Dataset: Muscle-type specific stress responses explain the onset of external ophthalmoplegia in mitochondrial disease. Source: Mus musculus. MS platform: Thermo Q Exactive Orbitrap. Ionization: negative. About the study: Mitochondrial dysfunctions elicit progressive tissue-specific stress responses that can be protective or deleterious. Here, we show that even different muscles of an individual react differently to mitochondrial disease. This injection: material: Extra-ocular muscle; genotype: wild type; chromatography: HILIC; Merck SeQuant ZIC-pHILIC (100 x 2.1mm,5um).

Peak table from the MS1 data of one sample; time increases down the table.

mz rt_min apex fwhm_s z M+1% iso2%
125.013 10.66 5.4e5 12 - - -
683.667 10.66 3.7e5 19 - - -
60.021 10.66 3.7e5 80 - - -
787.121 10.66 3.5e5 7 - - -
111.947 10.66 3.3e5 9 - - -
130.051 10.68 3.9e5 9 - - -
143.035 10.68 2.8e5 8 - - -
755.139 10.70 5.7e5 7 - - -
630.122 10.72 1.9e6 7 - - -
123.972 10.72 1.5e6 13 - - -
556.107 10.72 7.6e5 6 - - -
119.035 10.72 5.1e5 24 - - -
632.119 10.72 3.5e5 5 - - -
505.106 10.74 2.9e6 8 1 21 10
152.535 10.75 1.9e6 13 2 24 -
636.178 10.75 1.4e6 7 - - -
179.056 10.75 1.0e6 24 - - -
380.092 10.75 9.2e5 8 - - -
131.001 10.75 7.9e5 12 - - -
263.009 10.75 7.1e5 8 - - -
173.046 10.75 4.0e5 10 - - -
171.066 10.75 3.9e5 10 - - -
511.161 10.77 3.8e6 8 1 12 13
60.980 10.77 2.2e6 6 - - -
304.071 10.77 1.8e6 16 - - -
188.057 10.77 1.4e6 8 - - -
161.046 10.79 3.3e6 10 - - -
255.077 10.79 3.2e6 12 - - -
145.051 10.79 1.2e6 12 - - -
88.062 10.79 4.9e5 10 - - -
642.232 10.79 4.0e5 12 - - -
272.088 10.79 2.9e5 13 - - -
568.216 10.81 6.5e5 6 - - -
88.018 10.81 5.7e5 6 - - -
130.067 10.81 4.3e5 12 - - -
387.164 10.81 2.0e5 8 - - -
127.051 10.83 1.5e6 5 - - -
517.216 10.83 1.3e6 10 - - -
131.059 10.83 1.0e6 13 - - -
648.287 10.83 9.9e5 8 1 30 -
779.358 10.83 9.3e5 8 1 29 -
71.014 10.83 8.1e5 21 - - -
173.009 10.83 2.9e5 6 - - -
310.126 10.85 4.2e6 12 1 14 -
523.270 10.85 1.6e6 8 1 17 -
654.342 10.85 1.6e6 7 - - -
135.030 10.85 3.9e5 12 - - -
175.061 10.85 3.8e5 21 - - -
572.265 10.85 3.6e5 6 - - -
785.412 10.85 3.3e5 5 - - -
195.051 10.87 1.6e6 13 - - -
324.094 10.87 9.7e5 13 - - -
121.041 10.87 9.0e5 46 - - -
669.341 10.87 8.6e5 8 - - -
407.201 10.89 2.9e6 8 1 15 -
276.131 10.89 2.8e6 9 - - -
325.125 10.89 1.2e6 9 - - -
538.270 10.89 9.1e5 8 - - -
125.018 10.89 7.2e5 13 - - -
228.081 10.89 7.0e5 10 - - -
130.067 10.89 6.2e5 7 - - -
270.076 10.89 5.9e5 12 - - -
88.043 10.89 5.6e5 8 - - -
130.101 10.89 4.0e5 13 - - -
127.051 10.91 2.6e6 9 - - -
108.013 10.91 5.1e5 9 - - -
113.025 10.91 4.8e5 20 - - -
291.131 10.91 4.0e5 5 - - -
125.036 10.91 3.3e5 8 - - -
86.025 10.91 2.5e5 23 - - -
131.046 10.93 2.5e6 12 - - -
101.025 10.93 7.2e5 29 - - -
146.059 10.95 5.7e5 10 - - -
145.056 10.95 5.1e5 14 - - -
59.985 10.95 2.5e5 16 - - -
110.985 10.97 2.4e6 7 - - -
102.056 10.97 8.2e5 13 - - -
408.185 10.97 8.0e5 9 - - -
277.115 10.97 4.0e5 9 - - -
146.092 10.97 3.2e5 9 - - -
128.035 10.99 3.8e6 14 - - -
156.013 10.99 3.9e5 95 - - -
271.060 11.01 7.0e5 10 - - -
75.009 11.01 3.3e5 51 - - -
174.048 11.04 4.8e5 7 - - -
174.101 11.04 3.8e5 12 - - -
130.051 11.06 2.5e6 10 - - -
156.030 11.06 4.1e5 14 - - -
58.029 11.06 2.8e5 10 - - -
165.041 11.06 1.8e5 12 - - -
175.038 11.08 4.2e5 15 - - -
115.004 11.08 2.7e5 24 - - -
244.059 11.10 1.3e6 12 - - -
114.020 11.10 5.3e5 12 - - -
313.128 11.10 2.1e5 10 - - -
182.059 11.12 4.1e5 12 - - -
143.108 11.16 6.3e5 9 - - -
341.109 11.16 2.2e5 9 - - -
131.035 11.18 3.3e6 10 - - -
160.062 11.18 7.0e5 10 - - -
